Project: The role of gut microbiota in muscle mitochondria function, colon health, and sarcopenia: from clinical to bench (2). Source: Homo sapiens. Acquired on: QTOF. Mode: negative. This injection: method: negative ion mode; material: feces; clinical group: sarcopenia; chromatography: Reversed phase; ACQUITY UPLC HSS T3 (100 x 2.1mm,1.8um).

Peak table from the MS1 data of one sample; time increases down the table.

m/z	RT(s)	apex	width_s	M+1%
223.839	438	3.1e2	8	-
211.946	439	8.6e2	9	-
364.937	439	3.7e2	24	-
337.238	439	5.0e2	4	-
199.902	439	4.2e2	8	-
529.867	439	3.6e2	15	-
270.975	439	2.2e2	3	-
197.906	440	9.4e2	11	-
450.322	440	4.8e2	2	-
222.830	440	4.2e2	6	-
189.861	440	3.1e2	8	-
203.832	440	2.6e2	7	-
493.293	440	4.0e2	12	-
634.888	440	2.4e2	3	-
201.834	441	3.8e2	14	-
173.013	441	3.7e2	23	-
445.295	441	4.9e2	4	-
553.317	441	3.8e2	8	-
313.237	442	1.1e3	3	-
195.933	442	6.2e2	12	-
194.928	442	5.2e2	13	-
631.338	442	3.7e2	4	-
737.408	442	3.5e2	2	-
269.248	442	3.4e2	12	-
211.000	442	3.0e2	4	-
393.276	442	2.6e2	3	-
192.958	442	6.9e2	18	-
281.248	442	4.0e2	20	-
387.253	442	3.6e2	2	-
145.865	443	4.0e2	16	-
191.858	443	3.4e2	7	-
141.017	444	7.6e2	19	-
210.950	444	6.8e2	10	-
447.310	445	1.0e3	5	35
198.907	445	4.9e2	23	-
483.287	445	3.7e2	4	-
467.276	445	2.9e2	12	-
465.320	445	1.3e3	4	26
528.315	446	3.1e2	3	-
554.345	446	5.5e2	2	-
541.318	446	3.7e2	3	-
487.272	447	6.4e2	4	-
553.129	447	4.1e2	2	-
514.290	447	2.7e2	4	-
473.287	447	9.7e2	4	28
164.836	447	9.1e2	45	-
556.120	447	4.7e2	3	-
425.248	447	4.4e2	7	-
451.239	447	4.2e2	3	-
555.222	447	4.2e2	3	-
556.219	447	4.2e2	4	-
193.815	447	3.9e2	11	-
201.802	448	6.7e2	44	-
555.125	448	4.4e2	3	-
805.557	448	4.3e2	2	-
634.887	448	2.9e2	13	-
494.355	449	4.5e2	2	-
469.307	449	5.0e2	3	-
553.318	449	2.7e2	7	-
493.351	450	8.1e2	4	-
499.916	450	3.3e2	19	-
389.268	450	9.6e2	3	-
283.109	450	4.4e2	3	-
449.288	450	4.2e2	3	-
270.974	450	2.6e2	2	-
436.246	451	6.7e2	3	-
523.308	452	5.2e2	6	-
354.106	452	3.9e2	5	-
101.002	452	3.0e2	7	-
449.242	453	1.3e3	4	24
805.557	453	9.6e2	3	53
516.149	453	8.5e2	4	-
573.194	453	6.4e2	4	-
556.120	453	6.2e2	3	-
392.189	453	5.6e2	3	-
555.222	453	4.5e2	4	-
552.247	453	4.3e2	4	-
511.234	453	6.7e2	4	-
518.146	453	4.4e2	4	-
539.244	453	4.2e2	9	-
531.201	453	2.7e2	2	-
513.287	454	1.2e3	11	36
766.533	454	7.7e2	2	-
197.963	454	3.3e2	4	-
474.290	454	3.5e2	3	-
434.265	455	1.2e3	3	-
436.335	455	1.1e3	4	-
488.236	455	9.5e2	3	-
387.253	455	6.7e2	2	-
395.278	455	6.0e2	2	-
499.327	455	5.1e2	3	-
337.143	456	6.3e2	3	-
195.139	456	5.7e2	3	-
381.133	456	5.3e2	2	-
194.928	456	3.3e2	3	-
241.181	456	5.2e2	23	-
511.272	457	1.2e3	7	35
493.352	457	5.5e2	2	-
117.019	457	4.7e2	13	-
550.231	457	2.9e2	4	-
607.292	458	1.2e3	4	37
146.966	458	1.3e3	64	-
509.220	458	8.7e2	4	-
227.202	458	8.0e2	3	-
524.171	458	3.6e2	2	-
222.830	458	3.4e2	3	-
447.227	459	1.2e3	4	28
574.172	459	8.7e2	2	-
243.790	459	5.8e2	43	-
145.865	459	4.4e2	34	-
141.868	459	4.1e2	5	-
880.485	459	3.7e2	2	-
279.767	459	3.6e2	8	-
197.962	459	3.3e2	5	-
525.250	459	2.9e2	3	-
216.880	459	1.3e3	45	-
550.110	459	1.2e3	4	37
161.914	459	1.1e3	4	-
571.178	459	9.6e2	5	36
176.837	459	5.1e2	39	-
554.104	459	3.7e2	3	-
553.206	460	4.4e2	4	-
189.861	460	3.6e2	5	-
485.256	460	8.0e2	5	-
537.228	460	4.5e2	5	-
547.258	460	3.8e2	4	-
277.770	460	3.4e2	6	-
493.222	460	2.9e2	3	-
857.360	461	9.6e2	4	47
485.324	461	7.8e2	4	-
837.391	461	4.8e2	3	-
191.857	461	3.1e2	5	-
487.339	462	3.7e2	2	-
211.000	463	2.7e2	5	-
59.015	463	8.1e2	7	-
469.306	463	4.6e2	3	-
449.173	464	1.1e3	3	-
512.275	464	3.3e2	4	-
281.248	464	5.4e2	40	-
451.171	464	4.4e2	2	-
376.233	464	3.8e2	3	-
189.860	464	3.0e2	3	-
437.340	465	1.3e3	3	-
500.336	465	5.9e2	3	-
955.968	465	4.7e2	371	-
283.191	465	4.4e2	2	-
173.013	465	3.1e2	3	-
499.325	465	7.7e2	3	-
472.312	465	4.6e2	2	-
199.902	465	3.7e2	10	-
293.175	465	3.3e2	3	-
119.947	465	2.8e2	5	-
509.256	466	8.0e2	6	42
169.159	466	7.0e2	32	-
449.325	466	3.9e2	6	-
222.829	466	3.9e2	2	-
499.916	467	3.7e2	12	-
548.215	467	3.1e2	3	-
493.356	467	1.3e3	4	49
483.287	467	1.1e3	6	32
510.306	467	8.7e2	5	50
550.091	467	7.7e2	5	-
569.164	467	6.0e2	4	-
132.900	467	4.8e2	25	-
215.165	467	4.1e2	7	-
137.892	467	3.8e2	15	-
650.865	467	2.7e2	11	-
472.230	468	1.3e3	3	-
548.094	468	8.8e2	4	-
483.240	468	8.7e2	4	-
447.276	468	6.5e2	4	-
835.570	468	5.7e2	2	-
447.211	468	4.5e2	3	-
535.212	468	3.7e2	3	-
556.349	468	3.1e2	4	-
551.192	468	3.1e2	3	-
279.767	468	3.1e2	7	-
445.212	468	8.1e2	4	-
241.216	468	6.4e2	4	-
420.251	468	6.3e2	3	-
178.834	468	4.5e2	45	-
571.161	468	3.5e2	2	-
634.888	468	2.8e2	9	-
469.255	469	9.0e2	4	-
485.326	469	8.9e2	3	-
451.215	469	8.2e2	12	-
277.770	469	3.1e2	10	-
349.214	470	4.3e2	2	-
376.233	470	3.8e2	2	-
664.404	472	6.9e2	3	-
661.428	472	3.2e2	2	-
452.264	472	7.2e2	2	-
198.907	472	4.7e2	17	-
427.244	472	3.7e2	2	-
222.952	473	1.1e3	28	-
425.245	473	1.0e3	3	-
350.236	473	5.8e2	2	-
197.963	473	3.6e2	12	-
417.263	473	7.0e2	3	-
101.002	473	4.7e2	20	-
193.816	473	2.8e2	5	-
497.292	474	9.4e2	11	41
194.928	474	3.6e2	14	-
227.165	474	1.2e3	43	-
504.331	474	5.4e2	3	-
117.020	474	3.8e2	6	-
255.197	474	3.2e2	4	-
930.465	475	4.0e2	2	-
903.447	475	3.9e2	2	-
270.974	475	2.7e2	10	-
192.958	475	7.6e2	19	-
189.861	475	3.0e2	8	-
137.892	475	3.0e2	5	-
194.956	475	2.9e2	5	-
176.837	476	3.8e2	15	-
323.129	477	5.4e2	2	-
650.389	477	8.0e2	3	-
739.425	477	4.2e2	2	-
553.313	477	3.9e2	10	-
512.275	478	2.7e2	5	-
516.306	478	3.9e2	5	-
500.912	478	2.8e2	6	-
536.229	479	4.5e2	5	-
295.110	479	2.7e2	6	-
496.219	479	5.5e2	7	-
521.302	479	5.5e2	4	-
570.302	479	4.5e2	2	-
899.510	479	4.3e2	2	-
667.236	479	4.2e2	2	-
646.165	479	4.2e2	2	-
558.211	479	3.5e2	3	-
523.238	480	1.4e3	7	20
398.087	480	5.8e2	3	-
427.261	480	3.3e2	2	-
391.285	480	8.5e2	4	-
451.304	480	5.8e2	3	-
277.770	481	3.7e2	7	-
194.927	483	3.1e2	4	-
160.935	484	3.4e2	15	-
255.197	484	3.4e2	5	-
247.892	484	3.0e2	5	-
197.906	485	1.4e3	11	-
241.793	485	7.8e2	43	-
241.181	485	6.7e2	23	-
259.815	485	3.8e2	8	-
119.947	485	2.5e2	4	-
211.947	485	7.7e2	6	-
195.933	485	5.3e2	27	-
198.907	485	3.7e2	7	-
201.905	485	3.4e2	3	-
495.367	486	5.7e2	3	-
244.199	486	3.8e2	11	-
279.767	486	2.6e2	4	-
451.305	487	3.3e2	2	-
199.902	487	5.2e2	26	-
211.000	487	3.0e2	7	-
650.866	487	2.8e2	3	-
159.939	487	2.6e2	3	-
201.025	488	5.4e2	35	-
467.245	488	2.8e2	4	-
520.264	488	6.7e2	4	-
196.038	488	4.4e2	3	-
315.253	488	3.5e2	2	-
602.198	488	3.1e2	3	-
899.510	489	9.4e2	3	43
501.256	489	4.6e2	3	-
579.297	489	4.3e2	5	-
117.020	489	3.5e2	10	-
536.229	489	8.4e2	4	-
496.219	489	7.1e2	5	-
558.209	489	3.4e2	3	-
499.916	490	3.9e2	18	-
269.045	490	3.2e2	2	-
284.931	490	3.1e2	3	-
585.250	491	6.8e2	3	40
192.958	492	4.5e2	5	-
570.304	492	4.4e2	3	-
523.308	492	7.1e2	8	-
770.861	492	3.5e2	19	-
309.208	493	5.0e2	3	-
101.002	493	3.5e2	6	-
141.017	493	1.0e3	27	-
183.175	493	5.6e2	28	-
225.926	494	9.4e2	9	-
414.081	494	4.8e2	2	-
198.907	494	4.2e2	3	-
199.170	494	3.7e2	10	-
364.938	494	3.7e2	35	-
473.286	495	7.2e2	2	-
531.201	495	6.6e2	4	-
576.187	496	7.9e2	3	-
451.241	496	5.0e2	4	-
511.234	496	4.2e2	4	-
539.246	496	3.7e2	3	-
516.149	496	6.6e2	4	-
477.230	496	3.8e2	2	-
884.517	496	3.4e2	2	-
555.222	496	3.3e2	4	-
552.125	497	1.2e3	5	23
493.292	497	5.3e2	5	-
216.853	497	4.3e2	7	-
821.529	497	4.0e2	2	-
145.865	497	4.0e2	3	-
101.925	497	3.6e2	14	-
83.932	497	2.6e2	7	-
573.194	498	9.8e2	4	35
422.267	498	9.1e2	6	-
218.876	498	8.2e2	9	-
170.887	498	7.8e2	47	-
191.858	498	3.6e2	2	-
505.277	498	3.1e2	2	-
212.910	498	2.9e2	4	-
556.119	498	3.7e2	3	-
512.281	498	3.4e2	3	-
850.606	499	6.0e2	3	-
851.612	499	5.4e2	2	-
770.862	500	2.6e2	4	-
534.266	500	1.0e3	4	-
779.544	500	8.5e2	3	43
535.265	500	6.3e2	3	-
535.307	500	5.0e2	6	-
597.176	500	4.4e2	3	-
599.174	500	4.2e2	2	-
474.246	500	3.2e2	2	-
435.330	501	1.2e3	4	-
132.900	501	1.0e3	10	-
895.659	501	9.5e2	3	84
498.325	501	6.0e2	3	-
378.249	501	3.4e2	3	-
534.303	501	8.5e2	4	-
315.253	501	5.1e2	4	-
503.261	501	4.5e2	2	-
495.292	501	3.8e2	2	-
986.628	501	3.4e2	2	-
988.642	501	3.1e2	2	-
171.139	502	6.7e2	6	-
494.294	502	6.4e2	5	-
576.253	502	2.9e2	3	-
518.337	502	4.3e2	3	-
556.284	502	3.2e2	2	-
495.368	503	4.7e2	2	-
201.025	504	5.3e2	41	-
60.988	504	3.8e2	4	-
281.117	504	1.2e3	3	-
636.279	504	3.2e2	4	-
446.235	505	9.5e2	17	33
476.271	505	4.1e2	2	-
255.821	505	5.4e2	16	-
495.277	505	3.6e2	5	-
210.949	506	3.1e2	3	-
464.276	506	8.1e2	4	-
391.190	506	4.7e2	5	-
243.790	507	3.6e2	13	-
211.000	507	2.9e2	5	-
433.332	508	6.5e2	5	-
552.201	508	4.3e2	4	-
255.233	509	5.4e2	3	-
513.323	509	4.7e2	4	-
512.275	509	3.5e2	13	-
485.302	509	8.3e2	3	-
512.320	509	8.0e2	3	-
487.300	509	3.1e2	3	-
270.974	509	2.9e2	3	-
511.306	510	2.8e2	4	-
222.952	511	9.7e2	25	-
241.180	511	8.1e2	21	-
197.190	511	2.9e2	6	-
136.866	511	2.7e2	3	-
547.271	512	1.3e3	5	31
219.845	512	4.2e2	32	-
172.884	512	3.8e2	31	-
102.924	512	2.9e2	3	-
257.819	513	5.1e2	18	-
500.912	513	2.7e2	3	-
554.341	513	5.0e2	3	-
210.949	513	4.3e2	8	-
244.199	513	3.9e2	17	-
770.861	514	3.5e2	21	-
210.999	514	2.8e2	4	-
511.272	515	1.1e3	15	-
218.876	515	5.6e2	50	-
211.946	515	5.3e2	13	-
557.318	515	3.7e2	2	-
212.911	515	2.7e2	4	-
499.309	515	3.8e2	16	-
119.947	515	3.1e2	6	-
225.926	516	9.2e2	17	-
509.122	516	4.0e2	3	-
216.855	516	4.0e2	4	-
221.842	516	4.0e2	15	-
192.958	516	4.3e2	18	-
553.308	516	2.8e2	5	-
270.974	516	2.6e2	5	-
195.933	517	4.0e2	17	-
538.327	517	3.5e2	4	-
415.279	517	6.3e2	3	-
271.227	518	3.6e2	2	-
197.190	518	3.4e2	2	-
201.802	519	4.3e2	44	-
201.905	519	3.6e2	16	-
